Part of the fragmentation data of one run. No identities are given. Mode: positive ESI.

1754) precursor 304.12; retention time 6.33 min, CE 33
199.10 ... 0.20, 285.82 ... 0.09, 286.94 ... 1.00

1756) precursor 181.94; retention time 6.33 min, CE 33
133.02 ... 0.28, 134.00 ... 0.62, 134.89 ... 0.25, 148.99 ... 0.14, 149.92 ... 1.00, 163.03 ... 0.09, 164.06 ... 0.07, 167.86 ... 0.20

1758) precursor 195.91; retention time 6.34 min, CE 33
163.32 ... 0.18, 163.97 ... 1.00, 181.76 ... 0.05

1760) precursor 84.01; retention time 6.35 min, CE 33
54.99 ... 0.01, 83.84 ... 1.00

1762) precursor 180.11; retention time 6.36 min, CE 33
132.10 ... 0.16, 133.00 ... 0.64, 134.02 ... 0.63, 135.07 ... 0.14, 147.88 ... 0.17, 150.95 ... 0.05, 161.03 ... 0.10, 162.10 ... 0.13, 163.06 ... 1.00

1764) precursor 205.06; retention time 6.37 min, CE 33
149.11 ... 0.07, 169.01 ... 0.11, 169.93 ... 0.27, 186.01 ... 0.68, 187.08 ... 1.00, 188.01 ... 0.06

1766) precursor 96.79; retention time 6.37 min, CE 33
68.76 ... 0.01, 96.89 ... 1.00

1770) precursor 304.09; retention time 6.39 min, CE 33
199.09 ... 0.20, 285.72 ... 0.06, 286.90 ... 1.00

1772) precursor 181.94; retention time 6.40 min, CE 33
133.04 ... 0.28, 134.02 ... 0.59, 135.12 ... 0.24, 149.79 ... 1.00, 162.96 ... 0.08, 164.01 ... 0.05, 167.90 ... 0.19

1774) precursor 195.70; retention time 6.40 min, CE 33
163.99 ... 1.00, 181.62 ... 0.04

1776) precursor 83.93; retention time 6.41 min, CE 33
83.78 ... 1.00

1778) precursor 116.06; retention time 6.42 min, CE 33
83.89 ... 1.00, 96.88 ... 0.09, 115.97 ... 0.81

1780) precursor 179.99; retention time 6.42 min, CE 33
132.00 ... 0.25, 132.95 ... 0.84, 134.02 ... 0.45, 135.00 ... 0.11, 146.91 ... 0.04, 147.98 ... 0.11, 151.15 ... 0.06, 161.02 ... 0.09, 162.18 ... 0.22, 163.10 ... 1.00

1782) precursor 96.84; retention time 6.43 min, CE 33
95.93 ... 0.58, 96.95 ... 1.00

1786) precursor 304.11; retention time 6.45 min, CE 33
199.04 ... 0.19, 286.84 ... 1.00

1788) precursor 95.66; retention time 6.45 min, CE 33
66.91 ... 0.01, 95.84 ... 1.00

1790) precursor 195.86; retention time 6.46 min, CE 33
163.19 ... 0.05, 163.96 ... 1.00, 181.81 ... 0.04

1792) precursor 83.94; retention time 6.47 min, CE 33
83.88 ... 1.00

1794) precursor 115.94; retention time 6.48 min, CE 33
83.90 ... 1.00, 96.90 ... 0.08, 115.89 ... 0.83

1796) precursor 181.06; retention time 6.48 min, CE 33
131.98 ... 0.06, 133.04 ... 0.69, 134.00 ... 1.00, 134.97 ... 0.23, 148.97 ... 0.08, 162.23 ... 0.09, 162.97 ... 0.36

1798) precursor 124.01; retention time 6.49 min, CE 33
67.76 ... 0.06, 94.94 ... 0.04, 105.97 ... 0.06, 106.95 ... 1.00, 123.90 ... 0.64

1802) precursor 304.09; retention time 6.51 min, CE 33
199.10 ... 0.18, 286.84 ... 1.00

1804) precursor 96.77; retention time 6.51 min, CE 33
95.93 ... 0.53, 96.90 ... 1.00

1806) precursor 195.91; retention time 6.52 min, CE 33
163.21 ... 0.08, 163.86 ... 1.00, 181.79 ... 0.05

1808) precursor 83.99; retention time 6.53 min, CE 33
83.78 ... 1.00

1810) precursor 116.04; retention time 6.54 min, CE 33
83.95 ... 1.00, 96.92 ... 0.08, 115.87 ... 0.84

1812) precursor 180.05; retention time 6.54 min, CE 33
131.94 ... 0.13, 132.92 ... 0.63, 134.01 ... 0.54, 135.01 ... 0.14, 148.07 ... 0.04, 151.17 ... 0.06, 161.12 ... 0.10, 162.24 ... 0.18, 163.10 ... 1.00

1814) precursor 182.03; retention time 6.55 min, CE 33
132.99 ... 0.47, 134.06 ... 1.00, 134.97 ... 0.40, 135.99 ... 0.05, 148.93 ... 0.06, 150.02 ... 0.16, 163.12 ... 0.08, 164.05 ... 0.08

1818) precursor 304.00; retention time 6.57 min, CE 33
199.10 ... 0.25, 286.15 ... 0.14, 286.96 ... 1.00

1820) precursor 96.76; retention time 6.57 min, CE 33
68.95 ... 0.01, 96.96 ... 1.00

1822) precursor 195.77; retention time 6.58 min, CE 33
163.88 ... 1.00, 181.54 ... 0.04

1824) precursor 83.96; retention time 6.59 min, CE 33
83.77 ... 1.00

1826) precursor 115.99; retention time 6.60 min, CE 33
83.85 ... 1.00, 96.87 ... 0.10, 115.98 ... 0.77

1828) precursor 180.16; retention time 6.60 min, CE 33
131.84 ... 0.12, 132.92 ... 0.75, 133.99 ... 0.84, 134.94 ... 0.19, 161.12 ... 0.07, 162.09 ... 0.12, 163.05 ... 1.00

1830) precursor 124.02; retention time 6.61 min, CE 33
67.86 ... 0.06, 106.81 ... 1.00, 123.94 ... 0.65

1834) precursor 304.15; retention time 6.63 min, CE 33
199.19 ... 0.23, 286.32 ... 0.20, 286.96 ... 1.00

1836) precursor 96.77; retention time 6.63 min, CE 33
95.89 ... 0.44, 96.90 ... 1.00

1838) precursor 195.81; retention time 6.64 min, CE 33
163.87 ... 1.00, 181.68 ... 0.05

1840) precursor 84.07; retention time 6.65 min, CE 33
83.11 ... 0.02, 83.88 ... 1.00

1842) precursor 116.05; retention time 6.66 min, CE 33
83.87 ... 1.00, 96.93 ... 0.09, 115.89 ... 0.75

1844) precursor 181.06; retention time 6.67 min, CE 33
132.06 ... 0.05, 133.01 ... 0.66, 133.95 ... 1.00, 135.01 ... 0.22, 148.88 ... 0.11, 162.09 ... 0.07, 163.00 ... 0.38, 164.11 ... 0.04

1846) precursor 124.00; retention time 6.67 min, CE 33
67.97 ... 0.06, 105.99 ... 0.06, 106.89 ... 1.00, 123.96 ... 0.67

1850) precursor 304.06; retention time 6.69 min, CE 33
199.15 ... 0.19, 286.14 ... 0.08, 286.78 ... 1.00

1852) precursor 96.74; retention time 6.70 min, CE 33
95.82 ... 0.35, 96.87 ... 1.00

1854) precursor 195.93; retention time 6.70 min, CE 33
163.91 ... 1.00, 181.57 ... 0.05

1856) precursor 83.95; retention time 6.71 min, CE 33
80.89 ... 0.01, 83.84 ... 1.00

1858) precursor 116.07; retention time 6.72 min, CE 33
83.78 ... 1.00, 86.80 ... 0.04, 96.87 ... 0.12, 116.00 ... 0.75

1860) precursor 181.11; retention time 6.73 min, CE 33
132.22 ... 0.06, 133.10 ... 0.69, 134.03 ... 1.00, 135.02 ... 0.23, 148.95 ... 0.11, 162.11 ... 0.09, 163.08 ... 0.33, 164.09 ... 0.05

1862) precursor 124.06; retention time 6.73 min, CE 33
67.91 ... 0.06, 106.13 ... 0.06, 106.98 ... 1.00, 123.90 ... 0.61

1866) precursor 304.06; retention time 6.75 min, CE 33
199.23 ... 0.17, 286.78 ... 1.00

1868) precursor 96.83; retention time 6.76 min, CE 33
78.93 ... 0.02, 97.03 ... 1.00

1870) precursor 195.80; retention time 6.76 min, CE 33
163.85 ... 1.00

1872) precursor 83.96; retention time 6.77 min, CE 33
83.92 ... 1.00

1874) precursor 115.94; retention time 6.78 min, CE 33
83.78 ... 1.00, 96.87 ... 0.16, 115.86 ... 0.67

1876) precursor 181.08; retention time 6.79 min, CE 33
132.96 ... 0.64, 134.04 ... 1.00, 135.04 ... 0.27, 148.88 ... 0.08, 161.93 ... 0.05, 162.99 ... 0.39, 164.05 ... 0.05

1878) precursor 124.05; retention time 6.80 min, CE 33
67.82 ... 0.08, 106.46 ... 0.16, 107.10 ... 1.00, 123.86 ... 0.73

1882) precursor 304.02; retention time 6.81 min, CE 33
199.12 ... 0.22, 286.21 ... 0.12, 286.85 ... 1.00

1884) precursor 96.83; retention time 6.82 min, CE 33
67.89 ... 0.01, 78.74 ... 0.02, 96.87 ... 1.00

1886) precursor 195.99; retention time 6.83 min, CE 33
163.19 ... 0.17, 164.02 ... 1.00, 177.08 ... 0.04, 178.01 ... 0.05, 181.61 ... 0.06

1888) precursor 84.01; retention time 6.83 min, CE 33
83.89 ... 1.00

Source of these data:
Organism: Nicotiana tabacum
Strain: White Burley
Method: LC-MS positive ion mode, Thermo LTQ
Material: leaf
Title: M-CMV infected Nicotiana tabacum
